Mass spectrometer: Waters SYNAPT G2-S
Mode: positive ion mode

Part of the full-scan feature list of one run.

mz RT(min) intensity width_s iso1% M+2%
1129.250 22.21 5.4e2 7 - -
733.967 22.21 4.0e2 9 - -
519.964 22.21 7.8e2 18 - -
1192.035 22.21 4.2e2 18 - -
1057.259 22.21 4.2e2 13 - -
801.221 22.22 4.1e2 3 - -
984.227 22.24 7.4e2 12 - -
614.153 22.24 6.2e2 14 - -
237.055 22.24 5.5e2 5 - -
1055.229 22.24 4.9e2 4 - -
258.270 22.25 6.1e2 6 - -
836.207 22.25 4.3e2 3 - -
326.366 22.25 4.1e2 11 - -
713.031 22.26 4.2e2 3 - -
538.146 22.26 8.5e2 2 - -
1172.287 22.26 8.1e2 11 57 39
1026.252 22.26 5.4e2 3 - -
487.487 22.27 8.4e2 19 - -
836.195 22.27 7.1e2 16 - -
252.029 22.27 4.4e2 5 - -
802.207 22.27 4.4e2 11 - -
983.220 22.29 7.9e2 3 - -
951.237 22.30 6.6e2 19 - -
836.206 22.30 6.0e2 11 - -
340.036 22.30 4.8e2 11 - -
910.202 22.32 4.6e2 10 - -
735.957 22.32 4.1e2 9 - -
1025.247 22.33 6.6e2 4 - -
520.115 22.33 4.0e2 7 53 -
362.355 22.33 7.1e2 3 - -
517.966 22.33 5.7e2 7 - -
803.209 22.33 3.7e2 9 - -
1132.250 22.36 5.6e2 9 - -
710.176 22.36 4.7e2 8 - -
605.042 22.36 4.5e2 5 - -
337.081 22.42 4.0e2 7 - -
362.357 22.42 3.9e2 7 - -
951.237 22.42 7.4e2 9 - -
119.014 22.43 4.7e2 5 - -
985.229 22.43 4.1e2 11 - -
1025.241 22.44 6.4e2 3 - -
876.238 22.44 4.3e2 2 - -
539.140 22.45 5.6e2 13 - -
1173.281 22.46 5.3e2 13 - -
1098.277 22.47 7.0e2 5 - -
984.223 22.47 6.7e2 3 - -
252.027 22.47 4.5e2 5 - -
415.020 22.47 3.6e2 5 - -
951.246 22.50 5.7e2 5 - -
983.218 22.50 7.7e2 6 - -
464.967 22.55 4.6e2 17 - -
1169.272 22.55 4.0e2 4 - -
362.354 22.55 3.9e2 12 - -
268.291 22.56 3.8e2 6 - -
909.233 22.56 4.2e2 5 - -
1133.259 22.56 3.8e2 11 - -
1129.252 22.58 7.3e2 2 - -
1058.262 22.58 3.9e2 3 - -
751.197 22.58 5.4e2 2 59 -
466.963 22.58 4.3e2 31 - -
161.048 22.58 3.7e2 2 - -
337.084 22.59 3.7e2 3 - -
1099.267 22.60 5.8e2 3 - -
1194.029 22.60 4.3e2 5 - -
263.097 22.60 3.8e2 4 - -
466.967 22.60 5.5e2 5 - -
801.199 22.60 5.5e2 2 - -
362.358 22.60 5.1e2 5 - -
338.037 22.60 4.8e2 4 - -
952.237 22.60 4.2e2 12 - -
1059.242 22.66 4.6e2 19 - -
519.117 22.66 4.0e2 30 - -
237.052 22.67 5.2e2 17 - -
762.193 22.67 4.9e2 5 - -
240.262 22.67 7.9e2 14 - -
951.242 22.67 6.4e2 3 - -
1172.283 22.68 8.6e2 7 - -
877.221 22.68 6.6e2 15 - -
450.029 22.68 4.9e2 11 - -
1132.269 22.68 4.8e2 8 - -
1192.033 22.68 4.0e2 9 - -
1172.293 22.71 5.3e2 9 - -
605.033 22.71 3.9e2 11 - -
355.057 22.72 7.5e2 5 - -
801.201 22.72 3.7e2 5 - -
710.174 22.73 4.3e2 5 - -
503.083 22.75 4.3e2 8 - -
984.220 22.75 5.8e2 4 - -
521.960 22.75 5.6e2 16 - -
1131.276 22.75 3.7e2 5 - -
1022.271 22.77 8.5e2 5 - -
910.214 22.77 6.8e2 15 - -
237.050 22.77 5.1e2 6 - -
762.173 22.77 4.2e2 8 - -
984.240 22.78 3.8e2 3 - -
951.230 22.80 5.8e2 4 - -
495.041 22.80 5.3e2 2 - -
713.034 22.80 5.0e2 18 - -
911.212 22.82 4.1e2 17 - -
1026.261 22.83 3.7e2 15 - -
